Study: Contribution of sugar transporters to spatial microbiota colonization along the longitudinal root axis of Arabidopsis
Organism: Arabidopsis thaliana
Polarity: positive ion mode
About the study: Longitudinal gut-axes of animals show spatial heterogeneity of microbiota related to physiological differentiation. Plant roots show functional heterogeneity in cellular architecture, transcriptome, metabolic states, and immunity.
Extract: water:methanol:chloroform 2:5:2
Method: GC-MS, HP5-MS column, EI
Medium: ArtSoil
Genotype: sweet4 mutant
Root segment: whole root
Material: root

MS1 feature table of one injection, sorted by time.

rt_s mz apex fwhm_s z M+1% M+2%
489 379.0 3.4e3 1 1 19 -
489 322.0 1.9e3 2 1 29 -
490 265.0 1.2e4 1 1 29 25
490 249.0 7.6e3 1 1 28 -
490 205.0 2.7e3 2 - - -
490 353.1 1.6e3 1 - - -
490 250.9 3.2e3 1 1 21 -
490 192.9 1.9e3 2 - - -
490 74.1 1.2e4 2 - - -
490 117.0 5.6e3 2 - - -
490 101.0 2.4e3 2 - - -
490 146.1 1.2e4 1 - - -
490 87.0 7.1e3 2 - - -
490 132.0 5.6e3 2 - - -
490 186.1 5.0e3 2 1 20 -
490 204.0 3.8e3 2 - - -
490 64.0 3.2e3 2 - - -
490 157.0 2.9e3 1 - - -
490 114.0 2.6e3 2 - - -
490 155.0 2.0e3 3 - - -
490 100.0 7.4e3 2 - - -
491 141.0 1.5e3 2 - - -
491 174.1 7.4e3 2 - - -
492 146.1 2.4e3 2 - - -
492 96.0 2.3e3 2 - - -
492 209.0 2.3e3 2 1 20 15
493 221.0 2.6e3 1 - - -
495 144.0 1.6e3 2 - - -
495 248.0 4.2e3 2 1 20 10
496 103.0 1.2e4 2 - - -
496 101.0 8.8e3 1 - - -
496 90.0 2.2e3 2 - - -
496 152.0 1.9e3 2 - - -
497 191.0 4.8e3 2 1 17 18
497 115.0 3.9e3 2 - - -
497 89.0 3.8e3 3 - - -
497 95.0 3.1e3 2 - - -
497 61.0 3.0e3 2 - - -
497 145.0 2.8e3 2 - - -
497 104.0 2.2e3 2 - - -
497 101.9 1.5e3 2 - - -
497 100.0 6.2e3 3 - - -
497 88.0 3.8e3 2 - - -
497 205.0 2.5e3 1 1 17 -
497 211.0 1.9e3 2 - - -
499 231.0 1.5e3 1 1 20 -
499 193.0 1.9e3 2 - - -
499 98.0 1.6e3 4 - - -
499 181.0 4.1e3 2 - - -
499 194.0 7.2e3 1 1 20 9
499 228.0 3.1e3 2 - - -
499 89.4 2.2e3 1 - - -
500 110.0 1.2e4 2 - - -
500 227.0 2.2e3 1 - - -
500 210.9 1.5e3 2 - - -
500 336.0 6.0e3 1 1 21 10
500 241.0 2.8e3 1 - - -
500 242.1 2.7e3 1 - - -
502 144.0 1.9e3 2 - - -
502 217.0 3.7e3 2 - - -
504 114.0 1.8e3 1 - - -
505 209.0 2.4e3 2 1 22 -
505 91.0 9.3e3 2 1 12 -
505 80.0 8.0e3 2 - - -
505 65.0 7.7e3 2 - - -
505 115.0 6.1e3 2 - - -
505 119.1 4.9e3 2 - - -
505 64.1 3.6e3 2 - - -
505 145.1 2.6e3 1 - - -
505 105.0 4.8e3 2 - - -
505 159.1 2.9e3 2 - - -
506 128.0 3.6e3 2 - - -
507 116.0 9.1e3 2 - - -
507 100.0 2.6e3 3 - - -
507 144.0 1.8e3 2 - - -
507 113.1 2.9e3 2 - - -
507 132.0 1.2e4 2 - - -
507 141.1 2.8e3 2 - - -
507 85.1 1.1e4 2 - - -
507 71.1 8.4e3 3 - - -
507 99.0 3.3e3 2 - - -
507 155.0 1.6e3 2 - - -
507 84.0 3.6e3 2 - - -
508 145.0 3.8e3 2 - - -
508 66.9 3.0e3 5 - - -
508 157.0 1.7e3 2 - - -
508 129.0 6.2e3 1 - - -
509 228.0 8.4e3 2 1 23 11
509 98.0 3.2e3 2 - - -
509 125.0 2.4e3 2 - - -
510 171.0 3.5e3 2 - - -
510 211.1 3.1e3 1 1 20 -
510 205.0 1.5e3 2 - - -
511 82.0 1.5e3 2 - - -
511 186.1 3.5e3 2 1 15 -
514 264.1 1.7e3 2 1 31 -
514 262.1 1.1e4 2 - - -
514 114.0 6.5e3 2 - - -
514 117.0 6.0e3 2 - - -
514 172.1 5.3e3 2 - - -
